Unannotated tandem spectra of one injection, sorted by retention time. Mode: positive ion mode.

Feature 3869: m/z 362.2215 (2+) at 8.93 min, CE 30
(58.0419,28)
(73.0289,201)
(80.0549,237)
(87.0444,80)
(89.0601,1000)
(92.6743,35)
(97.3665,22)
(102.0677,198)
(124.0805,75)
(133.0858,429)
(177.1125,40)

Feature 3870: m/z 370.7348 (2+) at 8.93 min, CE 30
(73.0292,95)
(80.0548,197)
(87.0444,116)
(89.0601,1000)
(90.0638,33)
(91.0579,33)
(92.6766,75)
(102.0678,197)
(107.0711,21)
(124.0810,73)
(133.0858,544)
(134.0900,24)
(146.0941,27)
(155.0994,50)
(177.1122,111)

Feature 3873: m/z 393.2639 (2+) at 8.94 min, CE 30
(57.0705,135)
(57.8607,31)
(71.0861,214)
(87.0445,85)
(89.0601,584)
(92.6744,166)
(133.0857,244)
(136.0621,52)
(145.7371,39)
(149.0232,1000)
(150.0263,508)
(151.0287,60)
(159.7907,36)
(167.0338,69)
(168.0364,49)
(245.1649,45)
(248.8363,46)
(413.0916,42)
(452.3355,40)
(694.1011,40)

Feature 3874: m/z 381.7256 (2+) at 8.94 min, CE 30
(59.0384,43)
(65.2813,40)
(67.0161,74)
(83.3885,44)
(88.0059,42)
(89.0601,1000)
(109.1447,42)
(133.0858,581)
(139.6167,42)
(141.7744,46)
(144.0758,59)
(157.1223,98)
(177.1121,265)
(203.1276,87)
(323.7674,46)
(396.3985,47)
(525.2888,84)
(526.2861,84)
(569.3144,284)
(613.3370,267)
(614.3405,83)

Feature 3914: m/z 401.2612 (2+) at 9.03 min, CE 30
(73.0289,64)
(80.0549,161)
(87.0444,78)
(89.0601,1000)
(90.0635,31)
(102.0677,127)
(107.0706,29)
(124.0804,66)
(130.0862,30)
(133.0858,658)
(134.0894,38)
(146.0937,57)
(155.0989,43)
(177.1122,144)

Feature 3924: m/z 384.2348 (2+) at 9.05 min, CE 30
(58.0421,31)
(73.0070,22)
(73.0290,167)
(80.0548,191)
(87.0444,82)
(89.0600,1000)
(92.6706,33)
(92.6760,49)
(102.0676,179)
(107.0713,23)
(111.0731,31)
(112.9696,23)
(124.0811,105)
(133.0858,330)
(177.1125,39)
(177.2718,23)
(218.0794,29)

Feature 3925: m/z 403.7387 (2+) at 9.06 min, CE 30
(66.5615,41)
(71.3585,39)
(75.6816,44)
(89.0601,1000)
(92.6743,180)
(128.3630,40)
(133.0860,604)
(136.6192,51)
(166.0893,71)
(177.1118,190)
(191.5771,51)
(224.7064,47)
(236.2605,47)
(297.0656,83)
(315.0767,55)
(464.4458,59)
(525.2881,79)
(526.2875,58)
(569.3126,334)
(613.3358,222)
(657.3664,257)

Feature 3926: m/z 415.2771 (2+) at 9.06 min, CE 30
(58.5514,49)
(64.1961,52)
(87.0199,55)
(87.0447,130)
(89.0601,1000)
(133.0859,417)
(304.7323,65)
(309.8702,58)
(322.2686,62)
(646.0851,65)
(742.9855,65)
(779.4188,73)

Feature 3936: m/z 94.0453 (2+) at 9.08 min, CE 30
(53.0394,176)
(54.0345,23)
(59.5218,91)
(67.0548,79)
(68.5271,68)
(71.0296,1000)
(71.5302,121)
(72.0283,61)
(77.0389,23)
(78.0373,43)
(80.0348,576)
(80.5353,95)
(81.0337,43)
(82.5375,213)
(83.0383,23)
(87.0425,39)
(91.0545,444)
(91.5428,60)
(92.0579,70)
(96.0529,44)
(105.0448,108)
(118.0348,68)

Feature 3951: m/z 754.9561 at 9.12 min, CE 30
(401.1676,158)
(401.2878,190)
(428.2477,177)
(500.3545,834)
(501.3601,125)
(541.3044,185)
(613.4396,1000)
(614.4449,389)
(630.3174,146)
(654.9015,163)
(676.3794,366)
(710.4216,402)
(710.9277,128)
(731.9099,154)
(732.3961,221)
(750.4982,598)

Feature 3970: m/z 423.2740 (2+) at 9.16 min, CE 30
(73.0288,78)
(80.0549,131)
(87.0445,87)
(89.0600,1000)
(90.0635,21)
(102.0679,120)
(107.0704,41)
(111.0730,23)
(124.0807,134)
(133.0858,643)
(134.0893,41)
(146.0933,22)
(155.0990,48)
(177.1119,156)
(221.1377,23)
(239.9718,35)

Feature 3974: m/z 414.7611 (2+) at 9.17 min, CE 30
(73.0290,53)
(80.0550,70)
(84.9097,29)
(87.0444,46)
(89.0600,1000)
(102.0678,51)
(119.0854,58)
(124.0806,55)
(133.0859,496)
(177.1127,104)
(181.7766,28)
(378.1443,37)

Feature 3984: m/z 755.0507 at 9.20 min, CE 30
(401.1659,389)
(401.2856,138)
(460.7692,104)
(471.2607,131)
(477.1319,92)
(500.3558,1000)
(532.6429,102)
(613.4365,927)
(614.4449,185)
(617.5723,136)
(630.3221,138)
(654.9037,144)
(655.4050,209)
(674.8841,125)
(676.3754,514)
(676.8621,192)
(710.9236,179)
(746.0293,121)
(750.4958,797)
(751.5008,244)

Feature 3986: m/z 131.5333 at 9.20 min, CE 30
(69.0705,30)
(84.0448,21)
(85.0481,52)
(86.0605,22)
(86.0968,1000)
(87.0043,142)
(88.0045,71)
(96.0096,35)
(97.0098,99)
(98.0074,30)
(113.9637,24)

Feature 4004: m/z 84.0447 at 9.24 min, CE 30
(55.0549,9)
(56.0502,196)
(57.0342,11)
(74.0969,7)
(84.0448,1000)

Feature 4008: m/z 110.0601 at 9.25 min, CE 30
(55.0550,25)
(68.0500,21)
(69.0704,76)
(77.9990,40)
(82.0655,25)
(86.0067,21)
(87.0044,1000)
(88.0044,33)
(94.0122,34)
(96.0096,263)
(97.0097,43)
(110.0601,102)

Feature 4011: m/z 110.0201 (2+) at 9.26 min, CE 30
(55.0549,22)
(69.0704,59)
(72.9376,21)
(77.9990,35)
(82.0655,22)
(86.0068,34)
(87.0044,1000)
(87.5058,53)
(88.0044,24)
(94.0121,39)
(96.0096,353)
(97.0098,38)
(98.5122,149)
(113.9638,226)
(131.9741,227)
(154.9898,27)

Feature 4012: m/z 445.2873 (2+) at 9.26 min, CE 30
(73.0289,40)
(80.0547,88)
(87.0444,119)
(89.0601,1000)
(91.0579,40)
(102.0678,107)
(107.0704,48)
(124.0805,84)
(131.0699,20)
(133.0859,698)
(134.0892,38)
(146.0934,77)
(155.0988,22)
(177.1119,177)
(283.1748,20)
(359.0284,52)

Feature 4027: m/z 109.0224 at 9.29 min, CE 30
(67.0548,29)
(77.9991,43)
(82.0656,25)
(86.0067,110)
(87.0044,1000)
(94.0121,44)
(95.0119,28)
(96.0096,258)

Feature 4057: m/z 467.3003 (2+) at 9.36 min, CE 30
(80.0549,92)
(87.0444,141)
(89.0601,1000)
(92.6748,31)
(102.0675,123)
(107.0704,37)
(124.0808,115)
(130.0862,25)
(131.0705,36)
(133.0858,713)
(134.0890,25)
(146.0937,25)
(155.0995,64)
(177.1120,191)
(181.6033,20)
(257.1396,21)

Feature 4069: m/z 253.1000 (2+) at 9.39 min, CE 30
(81.0704,46)
(88.0396,295)
(92.6754,38)
(102.7180,38)
(104.1074,76)
(106.9858,180)
(117.0055,46)
(136.0618,42)
(147.0802,68)
(152.9910,334)
(193.0855,175)
(197.1168,70)
(206.6256,40)
(211.1440,88)
(229.9271,51)
(235.1073,42)
(294.1973,45)
(300.0794,43)
(308.2112,1000)
(309.2157,173)
(371.9886,38)
(409.7440,39)

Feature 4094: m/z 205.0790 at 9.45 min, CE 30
(57.0706,433)
(149.0231,1000)
(150.0265,52)
(167.0338,25)
(205.0791,127)

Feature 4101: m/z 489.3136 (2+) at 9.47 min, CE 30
(73.0289,37)
(80.0550,175)
(87.0444,151)
(89.0601,1000)
(90.6942,28)
(102.0679,130)
(111.4687,30)
(130.0859,48)
(133.0860,702)
(145.9212,27)
(146.0939,40)
(155.0984,47)
(175.0964,28)
(177.1121,156)
(221.1360,29)
(233.3362,31)
(291.1319,34)
(378.2379,28)
(649.6176,33)
(939.0652,37)

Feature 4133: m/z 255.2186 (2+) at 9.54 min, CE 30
(72.0813,1000)
(73.0848,38)
(81.0702,113)
(92.6723,21)
(95.0859,21)
(98.0968,66)
(123.1168,282)
(195.0652,22)
(255.2189,577)
(356.2789,723)
(357.2830,133)
(478.3927,65)

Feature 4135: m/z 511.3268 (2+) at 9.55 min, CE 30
(73.0291,67)
(74.4347,35)
(80.0549,86)
(86.0969,47)
(87.0447,151)
(89.0600,1000)
(97.5694,39)
(102.0676,84)
(103.4630,44)
(124.0807,58)
(128.1017,36)
(133.0859,603)
(134.0888,49)
(148.3723,36)
(155.0999,47)
(177.1121,231)
(196.2326,41)
(199.1306,37)
(489.6161,48)
(552.1549,38)
(789.4000,47)
(883.0403,42)

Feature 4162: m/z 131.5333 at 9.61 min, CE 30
(69.0704,29)
(84.0448,26)
(85.0481,60)
(86.0605,20)
(86.0968,1000)
(87.0043,159)
(88.0045,82)
(90.0553,22)
(96.0096,36)
(97.0098,136)
(98.0074,29)
(113.9637,27)

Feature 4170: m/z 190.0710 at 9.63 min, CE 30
(149.0231,1000)
(150.0265,58)
(167.0342,23)
(167.0551,95)

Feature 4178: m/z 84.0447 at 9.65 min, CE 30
(56.0502,179)
(57.0342,9)
(84.0448,1000)

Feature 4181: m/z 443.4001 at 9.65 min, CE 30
(200.2008,112)
(225.2006,139)
(226.1969,1000)
(227.2009,64)
(297.1234,42)
(443.4006,90)

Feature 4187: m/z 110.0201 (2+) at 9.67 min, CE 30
(69.0705,46)
(77.9991,39)
(82.0654,21)
(86.0067,33)
(87.0044,1000)
(87.5058,54)
(88.0045,21)
(94.0121,30)
(96.0096,258)
(97.0098,45)
(98.5123,140)
(113.9637,212)
(131.9742,197)

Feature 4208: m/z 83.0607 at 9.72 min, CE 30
(55.0550,174)
(56.0502,1000)
(59.0498,96)
(61.0292,24)
(70.0658,35)
(73.0653,29)
(74.0970,44)
(80.0580,28)
(83.0609,336)

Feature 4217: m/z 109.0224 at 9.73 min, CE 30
(67.0548,30)
(77.9991,41)
(82.0655,24)
(86.0067,115)
(87.0044,1000)
(94.0121,58)
(95.0118,26)
(96.0096,277)

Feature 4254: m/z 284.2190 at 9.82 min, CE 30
(284.2192,1000)
(284.2917,77)

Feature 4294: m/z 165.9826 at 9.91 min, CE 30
(84.9601,75)
(120.0808,1000)
(121.0842,30)
(131.0491,36)
(142.9668,70)
(149.0233,59)
(149.0595,23)

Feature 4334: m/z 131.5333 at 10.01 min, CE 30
(69.0704,32)
(84.0448,27)
(85.0481,66)
(86.0605,21)
(86.0968,1000)
(87.0043,222)
(88.0045,103)
(89.0022,32)
(96.0096,54)
(97.0098,170)
(98.0074,44)
(106.0149,20)
(111.0203,27)
(113.9637,34)
(115.9641,20)

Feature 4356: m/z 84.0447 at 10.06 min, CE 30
(55.0550,7)
(56.0502,186)
(57.0340,7)
(84.0448,1000)

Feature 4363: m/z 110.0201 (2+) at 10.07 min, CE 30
(69.0704,49)
(77.9990,33)
(82.0655,26)
(87.0044,1000)
(87.5059,59)
(94.0121,34)
(96.0096,334)
(96.5114,22)
(97.0099,29)
(98.5123,158)
(113.9638,223)
(131.9741,199)

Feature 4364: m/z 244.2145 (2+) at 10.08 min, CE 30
(57.0705,176)
(58.0658,1000)
(92.6713,47)
(92.6764,45)
(112.0512,166)
(113.0349,240)
(123.1175,41)
(140.1432,565)
(141.1467,90)
(156.0384,43)
(180.9558,38)
(198.0922,47)
(207.6704,512)
(208.1719,152)
(216.1015,202)
(226.1810,46)
(235.1676,36)
(244.2137,228)
(348.2859,249)
(349.2880,49)
(374.3027,167)
(375.3069,47)

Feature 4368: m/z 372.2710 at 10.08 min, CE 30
(62.9023,19)
(286.0057,26)
(293.0020,26)
(369.8875,23)
(372.2712,1000)

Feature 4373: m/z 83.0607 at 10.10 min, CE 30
(55.0550,150)
(56.0502,1000)
(59.0499,53)
(68.8941,27)
(70.0656,42)
(83.0607,334)

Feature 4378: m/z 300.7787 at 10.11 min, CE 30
(58.0658,1000)
(59.0692,40)
(140.1432,537)
(141.1468,56)
(263.7327,148)
(264.2336,53)
(300.7795,28)

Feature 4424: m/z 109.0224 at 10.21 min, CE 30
(67.0548,67)
(77.9990,51)
(81.0702,22)
(82.0655,21)
(86.0068,113)
(87.0044,1000)
(94.0121,55)
(95.0120,28)
(96.0096,240)

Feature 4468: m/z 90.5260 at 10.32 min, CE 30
(70.0657,61)
(72.0448,28)
(72.0813,1000)
(73.0845,55)

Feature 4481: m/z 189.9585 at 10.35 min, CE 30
(149.0231,1000)
(150.0264,32)
(167.0338,23)

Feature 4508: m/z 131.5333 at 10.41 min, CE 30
(69.0704,33)
(84.0448,28)
(85.0481,62)
(86.0605,22)
(86.0968,1000)
(87.0044,224)
(88.0045,137)
(89.0023,30)
(90.0552,21)
(96.0096,53)
(97.0098,216)
(98.0074,56)
(106.0150,27)
(111.0202,31)
(113.9637,40)
(115.9641,25)

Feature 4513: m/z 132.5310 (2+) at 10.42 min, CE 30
(69.0704,33)
(86.0968,1000)
(87.1001,69)
(88.0045,78)
(88.0219,34)
(89.0022,61)
(97.0098,136)
(98.0075,107)
(99.5124,83)
(100.5101,67)
(106.0148,21)
(108.5176,33)
(109.5153,35)

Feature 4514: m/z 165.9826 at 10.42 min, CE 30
(84.9601,63)
(120.0808,1000)
(121.0840,22)
(131.0491,39)
(142.9668,66)
(149.0231,46)

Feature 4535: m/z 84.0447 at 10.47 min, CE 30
(56.0502,185)
(57.0341,8)
(84.0448,1000)

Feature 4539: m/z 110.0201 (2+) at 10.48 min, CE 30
(66.4910,21)
(69.0704,39)
(77.9991,39)
(82.0655,22)
(86.0067,37)
(86.5058,23)
(87.0044,1000)
(87.5059,52)
(88.0044,25)
(94.0121,40)
(96.0096,347)
(96.5113,24)
(97.0097,57)
(98.5123,196)
(105.0149,20)
(113.9637,248)
(131.9741,234)

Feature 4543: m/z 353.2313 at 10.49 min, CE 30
(64.9516,438)
(67.0548,437)
(87.0444,1000)
(99.0448,622)
(115.0389,734)
(119.0856,972)
(129.0546,518)
(157.1011,475)
(189.1629,644)
(198.9847,400)
(203.1801,904)
(277.2679,447)
(299.2000,614)
(306.9054,589)
(317.2123,886)
(335.1462,699)
(353.2295,572)

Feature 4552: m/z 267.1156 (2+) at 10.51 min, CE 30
(57.0706,61)
(71.0861,62)
(74.0064,62)
(88.0397,403)
(89.0476,90)
(92.6725,20)
(106.9860,184)
(131.0857,24)
(136.0617,484)
(152.9911,346)
(172.9780,21)
(190.9878,21)
(300.0802,31)
(322.2279,91)
(336.2426,1000)
(337.2459,239)

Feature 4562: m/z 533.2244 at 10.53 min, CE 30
(308.2123,49)
(322.2272,67)
(336.2428,1000)
(337.2461,146)
(381.2416,54)

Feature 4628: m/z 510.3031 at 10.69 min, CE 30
(74.0970,26)
(104.1073,38)
(140.0680,1000)
(141.0713,25)

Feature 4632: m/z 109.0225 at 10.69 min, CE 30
(67.0547,28)
(77.9992,42)
(86.0068,117)
(87.0044,1000)
(94.0122,50)
(95.0119,28)
(96.0096,269)

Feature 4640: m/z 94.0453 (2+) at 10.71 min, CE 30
(53.0393,163)
(53.9981,52)
(54.0346,74)
(59.5217,91)
(67.0549,84)
(68.5268,68)
(71.0296,1000)
(71.5300,133)
(72.0283,59)
(78.0374,61)
(80.0348,502)
(80.5354,82)
(81.0336,48)
(82.5375,301)
(83.0381,65)
(91.0546,331)
(91.5427,78)
(92.0580,52)
(94.0454,75)
(100.0244,45)
(105.0449,87)
(118.0349,43)

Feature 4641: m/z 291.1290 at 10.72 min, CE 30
(81.0703,5)
(291.1293,1000)

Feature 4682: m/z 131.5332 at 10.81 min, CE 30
(69.0704,35)
(84.0447,31)
(85.0481,72)
(86.0604,24)
(86.0968,1000)
(87.0043,249)
(88.0045,200)
(89.0022,49)
(90.0553,21)
(96.0096,65)
(97.0097,284)
(98.0074,65)
(106.0149,46)
(111.0202,44)
(113.9636,39)
(115.9641,32)

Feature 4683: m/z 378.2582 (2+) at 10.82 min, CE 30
(69.0705,36)
(73.0290,35)
(73.0651,27)
(80.0549,95)
(87.0444,42)
(87.0807,150)
(89.0600,1000)
(90.0636,22)
(92.6735,35)
(102.0679,109)
(107.0705,87)
(124.0807,88)
(124.9683,22)
(131.1062,107)
(133.0858,474)
(141.5918,22)
(146.0923,24)
(155.0988,27)
(177.1124,167)
(209.1164,26)
(462.6170,23)
(753.5284,28)

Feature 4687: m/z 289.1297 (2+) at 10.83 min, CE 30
(57.0707,231)
(71.0863,251)
(74.0064,127)
(76.0398,975)
(88.0401,296)
(105.0701,144)
(106.0864,201)
(110.4918,149)
(113.0966,226)
(147.7331,137)
(149.1323,184)
(152.9913,305)
(153.1277,629)
(158.0813,178)
(163.1965,123)
(177.1280,141)
(179.6072,137)
(215.1079,187)
(228.1594,152)
(380.2694,1000)
(381.2737,262)
(541.4111,143)

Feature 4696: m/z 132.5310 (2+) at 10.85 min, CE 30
(69.0704,32)
(86.0968,1000)
(87.1000,64)
(88.0046,94)
(88.0219,32)
(89.0023,86)
(97.0098,170)
(98.0075,136)
(99.5124,102)
(100.5101,75)
(106.0150,30)
(108.5175,48)
(109.5153,35)

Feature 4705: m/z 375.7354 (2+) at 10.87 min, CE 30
(73.0289,260)
(80.0549,375)
(80.4859,50)
(87.0444,115)
(89.0600,1000)
(90.0629,57)
(92.6722,120)
(92.6772,64)
(93.0373,101)
(102.0678,391)
(111.0727,64)
(116.0742,104)
(119.3825,50)
(124.0806,93)
(133.0859,559)
(138.0872,74)
(142.7427,54)
(177.1121,68)
(256.5193,54)
(361.1626,304)
(640.9933,61)
(669.2089,68)

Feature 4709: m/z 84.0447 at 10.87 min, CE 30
(55.0549,9)
(56.0502,166)
(57.0341,8)
(84.0448,1000)

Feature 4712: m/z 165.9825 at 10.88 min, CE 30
(84.9601,63)
(120.0808,1000)
(121.0841,30)
(131.0491,35)
(142.9667,70)
(149.0230,41)

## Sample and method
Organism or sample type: Mus musculus
Instrument: Thermo Q Exactive Orbitrap
Sample: time: day 21 after surgery; treatment: unilateral ischemia-reperfusion (UIR); method: positive mode; material: kidney; strain: C57BL/6
Dataset: The metabolomic resetting effect of FG4592 in AKI to CKD transition-day 21
